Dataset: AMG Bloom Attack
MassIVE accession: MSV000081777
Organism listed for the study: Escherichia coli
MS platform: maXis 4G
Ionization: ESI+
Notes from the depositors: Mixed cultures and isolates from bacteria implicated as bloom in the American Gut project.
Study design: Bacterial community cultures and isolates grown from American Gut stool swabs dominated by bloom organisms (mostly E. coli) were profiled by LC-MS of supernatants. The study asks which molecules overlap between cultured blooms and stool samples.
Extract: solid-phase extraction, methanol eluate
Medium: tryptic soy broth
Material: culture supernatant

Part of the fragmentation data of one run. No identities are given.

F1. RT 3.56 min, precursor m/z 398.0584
MAJOR: 257.0999 / 258.1036
MODERATE: 249.0467 / 86.0593 / 229.0457 / 206.9989 / 354.9804 / 327.0013 / 196.9850 / 252.0111 / 226.1175 / 269.0462 / 337.0345 / 380.0304 / 269.9896 / 367.9492 / 116.0097 / 395.9997

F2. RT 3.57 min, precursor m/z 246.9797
MAJOR: 246.9796 / 218.9969
MODERATE: 217.9927 / 104.9863 / 164.9956 / 228.9763 / 192.0005
MINOR: 219.9965 / 216.9901 / 177.9874 / 245.0188 / 204.0006 / 152.9989 / 229.9881 / 84.9894 / 120.0279 / 174.0517 / 93.0286

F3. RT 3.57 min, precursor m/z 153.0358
MAJOR: 153.0350 / 135.0321
MODERATE: 123.0382 / 138.0153 / 122.0321
MINOR: 110.0417 / 107.9920 / 83.0233 / 137.0123 / 115.9532 / 128.0521 / 121.0245 / 133.9998 / 136.0374 / 136.0138 / 120.0155 / 110.0194 / 135.0572

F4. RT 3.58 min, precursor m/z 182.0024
MAJOR: 182.0037
MODERATE: 163.9996 / 163.0169 / 153.0712 / 126.9764 / 152.0247 / 138.0189 / 154.9825 / 156.0721 / 121.0249 / 94.0241 / 96.0040 / 109.0334 / 165.0340 / 155.0589 / 112.0077 / 105.9542 / 135.0398

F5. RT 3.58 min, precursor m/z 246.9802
MAJOR: 246.9798
MODERATE: 219.0009 / 189.9838 / 203.9916 / 216.9852 / 219.9822 / 164.9959 / 225.9932 / 217.9833
MINOR: 240.0238 / 191.9894 / 182.0229 / 131.0039 / 101.0153 / 154.0131 / 190.9805 / 120.0272 / 234.0380

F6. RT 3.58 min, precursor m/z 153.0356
MAJOR: 153.0357
MODERATE: 123.0386 / 135.0307 / 134.0240
MINOR: 115.9486 / 83.0501 / 122.0320 / 135.9519 / 136.0235 / 128.9273

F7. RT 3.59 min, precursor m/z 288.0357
MAJOR: 172.0016 / 110.0210 / 116.0221
MODERATE: 144.0183 / 242.0470 / 186.0078 / 145.0125 / 198.9982 / 157.0723 / 115.9985 / 178.0542 / 200.0127 / 117.0212 / 173.9760 / 174.0182 / 131.0322 / 245.0300 / 120.0221

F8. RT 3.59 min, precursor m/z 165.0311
MAJOR: 165.0291
MODERATE: 120.0279 / 123.0360 / 122.0418 / 150.0178 / 121.0263 / 125.0140 / 116.9930 / 121.0052 / 148.9557 / 149.0424 / 124.0537 / 121.0427 / 107.0029 / 142.9478 / 103.0090 / 133.0159 / 137.0483

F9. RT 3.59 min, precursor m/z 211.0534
MAJOR: 211.0537
MODERATE: 86.0591 / 183.0690 / 98.0167 / 154.0058
MINOR: 138.0695 / 155.0878 / 152.9986 / 114.0406 / 143.9333 / 122.0265 / 100.0307 / 165.0684 / 87.0611 / 127.0315 / 133.0375 / 102.9292 / 105.0271

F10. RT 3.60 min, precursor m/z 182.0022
MAJOR: 182.0040 / 155.0493 / 153.0693
MODERATE: 140.0106 / 135.0363 / 139.0261 / 152.0017 / 109.0153 / 164.0025 / 168.9733 / 124.0381 / 179.9665 / 129.9998 / 138.0091 / 153.1404 / 137.0449 / 147.0287 / 170.0121

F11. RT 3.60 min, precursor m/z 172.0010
MAJOR: 144.0182 / 172.0014
MODERATE: 143.0137 / 84.9224 / 145.0060 / 147.9474 / 98.9613 / 74.9998 / 116.0289 / 91.0162 / 118.0244 / 132.9975 / 117.0049 / 117.0202 / 128.9856
MINOR: 100.0297 / 141.0436 / 143.0558

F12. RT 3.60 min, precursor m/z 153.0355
MAJOR: 153.0355 / 135.0331
MODERATE: 123.0380 / 121.0244 / 133.0072 / 110.0109 / 129.0101 / 103.0084 / 110.0321
MINOR: 122.0283 / 138.1413 / 111.0094 / 126.0389 / 138.0202 / 79.0214 / 85.0363 / 92.9929

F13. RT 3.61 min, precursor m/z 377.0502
MAJOR: 166.0149 / 120.0287 / 148.0115 / 287.0262 / 377.0555 / 241.9749 / 229.0584 / 315.0126
MODERATE: 219.9771 / 86.0595 / 184.0544 / 191.9954 / 162.0213 / 364.9987 / 255.9804 / 146.0088 / 107.0005 / 103.0093

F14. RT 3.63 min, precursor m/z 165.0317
MAJOR: 165.0306
MODERATE: 147.0321 / 130.0132 / 120.0301 / 84.9230 / 122.0319 / 139.0612 / 135.0305 / 131.0037 / 81.0077 / 135.0450 / 123.9853 / 152.0314 / 144.9417 / 148.0426 / 143.9502
MINOR: 123.0443 / 130.9848

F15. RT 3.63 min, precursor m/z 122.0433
MAJOR: 105.0223 / 122.0452
MODERATE: 106.0272 / 97.9721 / 93.0058 / 79.0227
MINOR: 103.0063

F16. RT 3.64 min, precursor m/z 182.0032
MAJOR: 182.0027
MODERATE: 153.0641 / 127.0656 / 98.9395 / 140.0117 / 155.0462 / 83.0469 / 125.0475 / 108.9953 / 110.0345 / 135.0325 / 97.0365 / 153.9979 / 163.9962 / 152.0291 / 138.0595 / 141.8997 / 167.0127

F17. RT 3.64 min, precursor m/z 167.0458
MAJOR: 167.0449 / 84.9219
MODERATE: 102.9252 / 149.0419 / 125.0175 / 139.0667 / 143.9337 / 138.0208 / 106.9842 / 120.0385 / 125.9300 / 153.9860 / 152.0292 / 151.9866 / 141.0345 / 134.0243 / 134.0141 / 138.0550

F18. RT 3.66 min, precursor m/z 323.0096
MAJOR: 323.0103
MODERATE: 276.0204 / 131.0280 / 277.0226 / 248.0403 / 91.0137
MINOR: 129.0167 / 137.9912 / 250.0458 / 84.9193 / 278.0150 / 136.8705 / 157.0069 / 89.0136 / 128.9275 / 249.0340 / 156.0128 / 207.9326

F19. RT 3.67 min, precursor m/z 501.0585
MAJOR: 136.0169
MODERATE: 383.0658 / 229.0572 / 137.0193 / 399.0310 / 217.0422 / 118.9965 / 384.0730
MINOR: 86.0567 / 245.0252 / 184.0579 / 155.0173 / 127.0321 / 230.0624 / 91.0132 / 120.0303 / 496.0411 / 286.0625

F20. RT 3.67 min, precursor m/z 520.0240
MAJOR: 520.0239 / 463.5055 / 464.0101
MODERATE: 249.0523 / 464.5087 / 86.0611 / 130.0108 / 136.0176
MINOR: 453.9798 / 229.0564 / 221.0718 / 465.0070 / 263.9895 / 384.0753 / 345.9577 / 217.0435 / 251.0581 / 343.9633

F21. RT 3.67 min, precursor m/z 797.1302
MAJOR: 423.1819 / 441.1845 / 140.9581
MODERATE: 442.1849 / 247.0993 / 424.1889 / 158.9632 / 599.1367 / 162.9872 / 175.0753 / 201.0812 / 163.0788 / 177.0878 / 149.0669 / 176.9632 / 123.0641 / 207.0858 / 617.1408

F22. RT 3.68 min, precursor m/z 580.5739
MAJOR: 235.0450 / 207.0603
MODERATE: 344.0375 / 236.0469 / 227.0065 / 455.0691 / 342.0336 / 179.0799
MINOR: 199.0255 / 120.0285 / 229.0599 / 86.0596 / 245.0166 / 208.0644 / 217.0410 / 345.0405 / 84.0089 / 126.0012

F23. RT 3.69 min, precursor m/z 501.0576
MAJOR: 136.0171 / 383.0680 / 229.0545
MODERATE: 155.0153 / 399.0316 / 132.0444 / 317.0171 / 496.0473 / 144.0177 / 116.0180 / 127.0296 / 183.0696 / 213.0340 / 483.0711 / 230.0127 / 252.0228 / 137.0105 / 243.9933

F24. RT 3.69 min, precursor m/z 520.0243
MAJOR: 520.0201 / 463.5075
MODERATE: 229.0602 / 262.9697 / 464.0031 / 249.0446 / 361.9955 / 267.0568 / 264.9794 / 461.0190 / 204.9368 / 222.9973 / 291.0247 / 325.9701 / 167.9870 / 204.9953 / 120.0309 / 225.0429

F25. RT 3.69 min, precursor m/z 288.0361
MAJOR: 242.0540 / 110.0246 / 86.0626
MODERATE: 223.0640 / 131.0277 / 214.0715 / 129.9983 / 251.0428 / 116.0221 / 129.0014 / 213.9958 / 117.0250 / 219.9671 / 132.0323 / 266.0663 / 128.0532 / 169.0546 / 105.0234

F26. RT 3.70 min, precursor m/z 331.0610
MAJOR: 98.9416 / 187.9923 / 159.0236 / 205.0123 / 145.9967
MODERATE: 176.9156 / 132.0242 / 118.0131 / 285.0767 / 116.9447 / 188.9976 / 206.0107 / 174.9174 / 329.0886 / 130.0099 / 127.0578 / 115.0058 / 142.0045

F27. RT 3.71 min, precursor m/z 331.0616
MAJOR: 187.9902 / 98.9414 / 159.0232 / 205.0091 / 130.0096 / 145.9982
MODERATE: 174.9151 / 144.0167 / 169.9855 / 285.0726 / 148.0131 / 117.0036 / 118.0140 / 188.9958 / 176.9150 / 143.0115 / 298.9883 / 127.0567

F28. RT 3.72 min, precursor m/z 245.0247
MAJOR: 245.0221 / 120.0288 / 154.0082 / 98.0185
MODERATE: 176.8835 / 76.9819 / 216.9974 / 124.0373 / 141.0576 / 198.0466 / 130.9913 / 121.0252 / 145.9982 / 125.9762 / 181.0211 / 217.9938 / 178.0467 / 180.0296

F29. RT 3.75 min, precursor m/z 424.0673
MAJOR: 283.1071
MODERATE: 284.1098 / 252.1236 / 211.0592 / 215.0487 / 424.0644 / 308.9942 / 363.0446
MINOR: 123.0402 / 215.9725 / 246.9738 / 218.0252 / 122.0455 / 406.0608 / 183.0695 / 249.0008 / 275.0064 / 109.0550

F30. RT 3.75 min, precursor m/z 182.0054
MAJOR: 182.0044 / 153.0768
MODERATE: 165.9870 / 164.0029 / 156.0207 / 157.0070 / 162.9940 / 111.0443 / 116.9266 / 123.9932 / 125.0161 / 107.0153 / 122.0314 / 97.0259 / 136.0188 / 140.8901 / 86.0554 / 90.9045

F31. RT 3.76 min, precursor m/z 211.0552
MAJOR: 211.0548
MODERATE: 86.0592 / 183.0683 / 114.0415
MINOR: 138.0694 / 187.0269 / 127.0588 / 155.0890 / 127.0326 / 98.0185 / 154.0109 / 205.9835 / 166.0496 / 149.9977 / 110.0181 / 122.0357 / 193.8289 / 171.9605

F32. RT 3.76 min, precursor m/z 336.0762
MAJOR: 182.0042 / 136.0180 / 164.9845
MODERATE: 122.9910 / 118.9980 / 183.0046 / 155.0765 / 137.0197
MINOR: 165.9875 / 290.0897 / 95.0452 / 146.9819 / 91.0154 / 81.0376 / 85.0640 / 95.0094

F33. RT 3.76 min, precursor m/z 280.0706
MAJOR: 280.0700
MODERATE: 174.9413 / 262.9823 / 79.0213 / 137.0167 / 167.0403 / 261.9898 / 216.9887 / 256.9773 / 267.0149 / 143.9982 / 164.0386 / 184.0961 / 261.0183 / 183.0977 / 263.9707 / 183.9968 / 259.9863

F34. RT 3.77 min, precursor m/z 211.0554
MAJOR: 211.0556
MODERATE: 86.0587 / 183.0708 / 154.0097
MINOR: 87.0631 / 98.0180 / 114.0415 / 138.0690 / 153.0004 / 205.9480 / 81.0209 / 167.0521 / 135.0367 / 185.0813 / 127.0333 / 97.0236 / 155.0120 / 129.0141

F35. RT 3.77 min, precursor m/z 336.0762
MAJOR: 182.0039 / 136.0171
MODERATE: 164.9853 / 122.9914 / 118.9979 / 183.0072 / 290.0907 / 155.0759
MINOR: 95.0467 / 81.0330 / 146.9797 / 165.9874 / 91.0171 / 85.0637 / 245.0054 / 121.0171 / 143.0579 / 336.0808

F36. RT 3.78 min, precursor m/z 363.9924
MAJOR: 336.0086 / 246.9832 / 219.0008
MODERATE: 363.9937 / 219.9996 / 247.9869 / 337.0123 / 217.9925 / 164.9997
MINOR: 332.0020 / 190.9953 / 333.9911 / 216.9946 / 242.9962 / 334.9974 / 186.9830 / 116.0229 / 287.9915

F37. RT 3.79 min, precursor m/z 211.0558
MAJOR: 211.0553
MODERATE: 86.0597 / 183.0728 / 98.0171
MINOR: 154.0071 / 114.0428 / 138.0719 / 152.9995 / 127.0330 / 184.0681 / 193.0357 / 166.0534 / 168.0650 / 141.0433 / 178.9709 / 182.9208 / 99.0500 / 156.0082

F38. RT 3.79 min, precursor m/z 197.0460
MAJOR: 197.0452
MODERATE: 154.0076 / 169.0627 / 124.0568
MINOR: 98.0190 / 141.0679 / 170.0632 / 100.0415 / 153.0022 / 155.0151 / 163.0179 / 161.0556 / 133.0145 / 172.9871 / 195.0310 / 141.0879 / 182.0057 / 99.0188

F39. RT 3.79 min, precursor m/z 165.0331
MAJOR: 120.0292 / 165.0328 / 84.9264
MODERATE: 147.0275 / 123.0409 / 122.0302 / 141.9851 / 139.0587 / 95.9788 / 120.0612 / 139.0252 / 103.0099 / 130.9775 / 137.0404 / 148.0159 / 107.0135 / 121.0318 / 135.0276

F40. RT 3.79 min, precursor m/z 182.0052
MAJOR: 182.0037 / 104.9902
MODERATE: 98.9400 / 153.0778 / 127.0689 / 123.0358 / 153.0396 / 165.0346 / 163.0187 / 126.9533 / 164.0029 / 133.9276 / 128.9679 / 164.0357 / 118.0163 / 160.0254 / 106.0209 / 111.0362

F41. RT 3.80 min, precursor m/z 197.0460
MAJOR: 197.0452
MODERATE: 154.0075 / 169.0626 / 98.0183
MINOR: 124.0588 / 125.0660 / 180.0268 / 100.0372 / 154.0316 / 111.9925 / 179.9912 / 82.0304 / 170.0602 / 137.0110 / 171.0245 / 86.0221 / 126.0243 / 141.0757

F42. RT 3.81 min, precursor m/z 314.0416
MAJOR: 314.0424
MODERATE: 158.0323 / 187.9925 / 118.0147 / 270.9736 / 238.0502 / 242.0200 / 269.0588
MINOR: 267.0349 / 186.0172 / 203.0432 / 225.0180 / 242.9869 / 187.9534 / 214.9889 / 126.0012 / 96.0241 / 211.0552

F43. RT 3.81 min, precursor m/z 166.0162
MAJOR: 120.0302
MODERATE: 84.9227 / 166.0155 / 148.9970 / 122.0314 / 123.0414 / 149.0423 / 103.0152 / 121.0356
MINOR: 139.0579 / 102.9273 / 125.9354 / 95.0522 / 124.0339 / 130.9953 / 120.9282 / 140.0685 / 135.0390

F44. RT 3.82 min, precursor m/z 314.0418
MAJOR: 314.0421
MODERATE: 312.0251 / 270.9567 / 260.9954 / 222.9800 / 166.9931 / 241.9872 / 283.0014 / 202.0027 / 225.0097 / 214.9593 / 252.0385 / 183.0892 / 257.9356 / 84.0359 / 132.0267 / 147.0513 / 271.9548

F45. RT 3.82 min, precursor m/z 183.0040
MAJOR: 183.0056 / 104.9890
MODERATE: 164.0021 / 86.0591 / 140.0143 / 160.9821 / 158.8681 / 165.0360 / 122.0233 / 127.0484 / 116.9194 / 147.0306 / 128.9305 / 159.9846 / 161.0323 / 95.0072 / 97.0349 / 132.0125

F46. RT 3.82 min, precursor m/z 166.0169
MAJOR: 120.0316 / 123.0387 / 166.0144 / 84.9240 / 137.0514
MODERATE: 122.0372 / 147.0297 / 124.9519 / 130.9886 / 108.0253 / 162.9975 / 140.0605 / 111.0381 / 143.9345 / 127.9899 / 139.0221 / 152.9577 / 125.9386

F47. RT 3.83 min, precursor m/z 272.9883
MAJOR: 245.0042
MODERATE: 218.0042 / 246.0079 / 216.9975 / 242.9919 / 272.9890
MINOR: 243.9922 / 166.9894 / 215.9897 / 127.9978 / 219.0025

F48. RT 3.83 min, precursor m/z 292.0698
MAJOR: 120.0303 / 166.0165
MODERATE: 245.0015 / 167.0177 / 262.9725 / 130.9967 / 121.0311 / 234.9909 / 136.0293 / 95.0445 / 235.0359 / 148.9907 / 164.0380 / 205.9946 / 274.9672 / 171.9950 / 174.9192 / 274.0667

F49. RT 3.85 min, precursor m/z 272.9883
MAJOR: 245.0064 / 216.9972
MODERATE: 272.9882 / 218.0076 / 243.9963 / 242.9915 / 129.0741 / 270.9722 / 135.9620 / 238.1905 / 86.0606 / 246.0115 / 199.9769 / 111.9826 / 177.0104 / 257.1517 / 102.0089 / 136.0748

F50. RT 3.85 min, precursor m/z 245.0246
MAJOR: 245.0250 / 120.0296 / 216.9938
MODERATE: 154.0118 / 226.9870 / 98.0201 / 86.0215 / 135.0376 / 190.0035 / 145.9960 / 102.0444 / 207.0057 / 119.0349 / 236.0079 / 148.9903 / 198.0467 / 143.0143 / 212.0642

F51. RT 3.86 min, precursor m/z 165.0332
MAJOR: 165.0323 / 147.0346
MODERATE: 123.0415 / 145.0165 / 124.0387 / 134.0535 / 122.0054 / 163.0107 / 96.0410 / 138.9314 / 84.9228 / 120.0343 / 124.0067 / 132.0143 / 139.0276 / 139.0691
MINOR: 148.9072

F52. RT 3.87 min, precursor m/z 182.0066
MAJOR: 182.0059
MODERATE: 153.0733 / 155.0541 / 123.0401 / 138.0081 / 86.0620 / 153.0411 / 163.0135 / 127.0733 / 140.0087 / 141.9632 / 109.0286 / 110.0153 / 128.9153 / 138.9612 / 152.0331 / 126.9643 / 144.0207

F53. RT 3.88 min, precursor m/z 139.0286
MAJOR: 139.0279 / 121.0244
MODERATE: 109.0306 / 123.0134
MINOR: 108.0324 / 97.0269 / 96.0226 / 81.0088 / 110.0500 / 121.1474 / 101.9060 / 120.9961 / 122.0252

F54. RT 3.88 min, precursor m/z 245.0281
MAJOR: 198.0481 / 245.0282 / 143.0137 / 120.0308 / 144.0153
MODERATE: 156.0099 / 131.0261 / 113.0144 / 115.0038 / 199.0432 / 155.0118 / 183.0140 / 96.9979 / 105.0168 / 142.0089 / 178.0776 / 181.0376 / 202.9252

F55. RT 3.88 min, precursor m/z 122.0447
MAJOR: 105.0247
MODERATE: 122.0462 / 103.9635 / 80.0163 / 79.0182 / 106.0190 / 77.0104

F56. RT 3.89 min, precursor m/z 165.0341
MAJOR: 165.0348
MODERATE: 123.0406 / 120.0329 / 122.0322 / 122.0113 / 134.0222 / 136.0435 / 137.0311 / 121.0415 / 137.0127 / 152.9671 / 98.0556 / 139.0655 / 84.9238 / 109.0305 / 135.0361 / 121.9820 / 109.0173

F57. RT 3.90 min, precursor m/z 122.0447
MAJOR: 105.0260 / 122.0451
MODERATE: 106.0312 / 106.9926 / 80.0060 / 113.9168

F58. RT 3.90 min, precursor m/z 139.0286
MAJOR: 139.0282 / 121.0241
MODERATE: 109.0301 / 122.0272
MINOR: 80.0158 / 94.0270 / 81.0093 / 95.0318 / 110.0393 / 120.9897 / 93.0178 / 82.0312 / 95.0191 / 96.0200

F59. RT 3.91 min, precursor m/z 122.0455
MAJOR: 105.0255
MODERATE: 122.0447 / 103.0090 / 87.9862
MINOR: 112.9189

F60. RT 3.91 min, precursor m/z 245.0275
MAJOR: 245.0281
MODERATE: 120.0307 / 154.0051 / 119.0372 / 198.0502 / 193.0286 / 199.0246 / 170.8837 / 98.0186 / 155.0247 / 182.0269 / 234.0202 / 241.0006 / 99.0269 / 135.0350 / 202.0409 / 202.9738
MINOR: 173.0475
